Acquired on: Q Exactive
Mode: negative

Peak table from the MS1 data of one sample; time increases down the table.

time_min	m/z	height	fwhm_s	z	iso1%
4.87	129.015	5.6e4	22	-	-
4.87	129.024	4.7e4	13	-	-
4.87	318.047	4.4e4	19	-	-
4.87	215.057	4.4e4	10	-	-
4.87	316.068	4.2e4	24	-	-
4.90	346.060	2.7e5	29	-	-
4.90	238.979	5.1e4	6	-	-
4.90	413.085	4.6e4	15	-	-
4.90	125.025	4.6e4	28	-	-
4.92	479.069	7.8e4	84	-	-
4.92	841.158	1.3e5	48	-	-
4.92	840.161	7.7e4	43	-	-
4.92	407.101	4.6e4	64	-	-
4.92	129.039	4.1e4	34	-	-
4.95	126.020	9.2e4	96	-	-
4.95	266.067	8.2e4	39	-	-
4.95	481.101	6.8e4	27	-	-
4.95	245.078	6.6e4	27	-	-
4.95	915.192	5.5e4	40	-	-
4.95	116.983	4.2e4	18	-	-
4.95	188.021	4.1e4	41	-	-
4.97	478.102	5.2e4	19	-	-
4.97	454.102	9.0e4	48	-	-
4.97	153.067	7.5e4	31	-	-
4.97	713.125	4.6e4	13	-	-
4.97	137.025	4.5e4	22	-	-
4.97	877.227	4.3e4	6	-	-
5.00	171.078	5.3e5	22	1	9
5.00	146.046	3.0e5	69	-	-
5.00	157.087	5.8e4	76	-	-
5.00	135.057	4.8e4	22	-	-
5.00	257.031	4.1e4	36	-	-
5.00	127.052	4.1e4	15	-	-
5.02	421.080	2.4e5	52	-	-
5.02	372.972	1.8e5	45	-	-
5.02	447.096	9.1e4	63	-	-
5.02	371.975	5.2e4	21	-	-
5.02	294.994	2.0e5	88	-	-
5.02	405.086	1.8e5	48	-	-
5.02	347.043	1.1e5	19	-	-
5.02	129.024	5.9e4	13	-	-
5.05	199.025	5.3e4	26	-	-
5.05	173.027	4.9e4	27	-	-
5.05	129.059	4.5e4	15	-	-
5.07	551.107	7.9e4	54	-	-
5.07	129.015	7.3e4	9	-	-
5.07	186.041	6.3e4	48	-	-
5.07	219.052	5.4e4	39	-	-
5.07	145.034	5.3e4	54	-	-
5.07	158.046	4.8e4	19	-	-
5.10	131.091	3.1e5	52	-	-
5.10	236.005	9.7e4	24	-	-
5.10	145.010	6.2e4	11	-	-
5.10	212.057	5.3e4	19	-	-
5.10	109.041	5.1e4	44	-	-
5.10	76.012	4.3e4	15	-	-
5.10	171.067	4.0e4	16	-	-
5.12	100.986	6.8e4	76	-	-
5.12	842.160	4.9e4	30	-	-
5.12	225.052	4.6e4	7	-	-
5.15	136.101	1.3e5	49	-	-
5.15	84.046	4.8e4	29	-	-
5.17	293.998	6.7e4	42	-	-
5.17	191.011	5.9e4	21	-	-
5.17	103.999	5.1e4	29	-	-
5.17	576.077	4.2e4	34	-	-
5.20	129.015	6.9e4	26	-	-
5.20	82.030	4.8e4	14	-	-
5.22	349.059	6.0e5	3	-	-
5.22	451.055	5.5e5	3	1	18
5.22	345.028	5.0e5	56	-	-
5.22	443.069	4.8e5	3	-	-
5.22	305.069	2.6e5	3	-	-
5.22	376.058	2.4e5	3	-	-
5.22	319.049	2.3e5	21	-	-
5.22	376.070	2.0e5	3	1	13
5.22	277.021	1.8e5	20	1	9
5.22	406.068	1.7e5	4	-	-
5.22	335.080	1.7e5	3	-	-
5.22	348.063	1.5e5	3	-	-
5.22	435.060	1.5e5	3	-	-
5.22	291.053	1.3e5	29	-	-
5.22	344.032	1.3e5	48	-	-
5.22	450.058	1.1e5	3	-	-
5.22	453.071	1.1e5	5	-	-
5.22	365.054	9.5e4	4	-	-
5.22	172.958	8.7e4	9	-	-
5.22	174.041	6.1e4	39	-	-
5.22	351.075	5.8e4	5	-	-
5.22	143.035	5.7e4	73	-	-
5.22	331.049	5.2e4	5	-	-
5.22	215.068	4.8e4	29	-	-
5.22	749.144	4.6e4	8	-	-
5.22	145.020	4.4e4	6	-	-
5.22	318.053	4.3e4	9	-	-
5.22	111.057	4.0e4	6	-	-
5.25	125.036	5.3e4	41	-	-
5.25	157.015	4.1e4	51	-	-
5.27	191.028	6.5e4	29	-	-
5.27	128.981	4.8e4	42	-	-
5.27	168.031	4.1e4	8	-	-
5.29	318.065	8.6e4	39	-	-
5.30	343.053	1.1e5	38	1	17
5.30	199.013	4.6e4	23	-	-
5.32	130.051	7.8e4	9	-	-
5.32	179.057	6.8e4	54	-	-
5.32	129.058	4.9e4	6	-	-
5.32	104.036	4.4e4	15	-	-
5.37	85.005	5.1e4	14	-	-
5.42	244.047	9.7e4	21	-	-
5.45	407.065	3.8e5	3	-	-
5.45	376.070	3.0e5	3	-	-
5.45	423.060	1.4e5	76	-	-
5.45	404.065	9.3e4	17	-	-
5.45	365.054	9.2e4	3	-	-
5.45	335.080	8.7e4	5	-	-
5.45	191.011	8.6e4	23	-	-
5.45	346.032	7.1e4	44	-	-
5.45	406.067	6.7e4	6	-	-
5.45	375.074	5.6e4	5	-	-
5.45	453.071	5.3e4	5	-	-
5.45	168.031	5.3e4	12	-	-
5.45	403.034	4.7e4	40	-	-
5.45	125.025	4.3e4	14	-	-
5.45	163.018	4.3e4	8	-	-
5.45	110.976	4.2e4	6	-	-
5.45	220.179	4.1e4	12	-	-
5.47	129.015	1.0e5	14	-	-
5.47	145.008	4.8e4	38	-	-
5.49	378.049	4.4e4	51	-	-
5.50	87.009	4.1e5	63	-	-
5.50	130.051	7.0e4	13	-	-
5.50	191.090	6.0e4	20	-	-
5.50	374.054	4.1e4	36	-	-
5.52	709.074	4.7e4	12	-	-
5.52	153.031	4.1e4	9	-	-
5.55	171.042	1.9e5	25	-	-
5.55	115.040	5.2e4	24	-	-
5.55	350.043	4.2e4	40	-	-
5.57	379.034	2.4e5	34	-	-
5.57	433.081	7.3e4	28	-	-
5.57	335.027	6.5e4	7	-	-
5.57	160.026	6.4e4	58	-	-
5.60	187.025	5.9e5	28	1	9
5.60	111.020	2.6e5	39	-	-
5.60	171.030	8.8e4	51	-	-
5.60	206.067	5.9e4	27	-	-
5.60	154.088	4.8e4	34	-	-
5.60	163.018	4.7e4	6	-	-
5.60	134.047	4.4e4	47	-	-
5.62	273.073	6.1e4	21	-	-
5.65	191.011	1.3e5	9	-	-
5.65	129.024	1.1e5	24	-	-
5.65	191.029	9.4e4	24	-	-
5.65	145.010	7.8e4	6	-	-
5.65	201.041	6.8e4	28	-	-
5.65	398.058	4.9e4	21	-	-
5.67	261.062	2.4e5	37	-	-
5.67	141.020	1.3e5	13	-	-
5.67	129.030	1.2e5	19	-	-
5.67	163.019	5.4e4	7	-	-
5.67	96.009	5.2e4	66	-	-
5.70	461.075	1.5e5	25	-	-
5.70	128.980	9.2e4	12	-	-
5.70	190.949	6.8e4	19	-	-
5.70	130.051	5.9e4	9	-	-
5.70	460.078	4.0e4	22	-	-
5.72	317.016	2.2e5	50	-	-
5.75	129.014	1.8e5	7	-	-
5.75	191.010	1.8e5	24	-	-
5.75	129.024	1.6e5	15	-	-
5.75	191.029	1.3e5	15	-	-
5.75	142.051	5.3e4	10	-	-
5.75	341.014	4.2e4	43	-	-
5.77	390.050	4.9e5	56	1	14
5.77	389.053	1.5e5	54	-	-
5.77	469.011	1.0e5	21	-	-
5.77	361.023	1.0e5	34	-	-
5.77	400.034	9.7e4	32	-	-
5.77	320.068	9.3e4	12	-	-
5.77	378.037	8.0e4	31	-	-
5.77	422.059	7.9e4	24	-	-
5.77	97.030	6.3e4	12	-	-
5.77	372.039	5.1e4	22	-	-
5.77	439.055	4.9e4	65	-	-
5.79	415.063	2.3e5	30	1	22
5.79	293.052	1.6e5	41	-	-
5.79	435.040	1.0e5	59	-	-
5.79	483.101	4.1e4	25	-	-
5.79	305.033	4.1e4	4	-	-
5.80	200.021	3.7e5	42	-	-
5.80	256.047	2.1e5	73	1	15
5.80	417.030	1.7e5	33	1	17
5.80	129.025	1.6e5	4	-	-
5.80	129.015	1.5e5	13	-	-
5.80	116.983	1.4e5	36	-	-
5.80	384.098	7.5e4	29	-	-
5.80	382.036	7.3e4	32	-	-
5.80	396.051	6.3e4	34	-	-
5.80	255.063	4.1e4	6	-	-
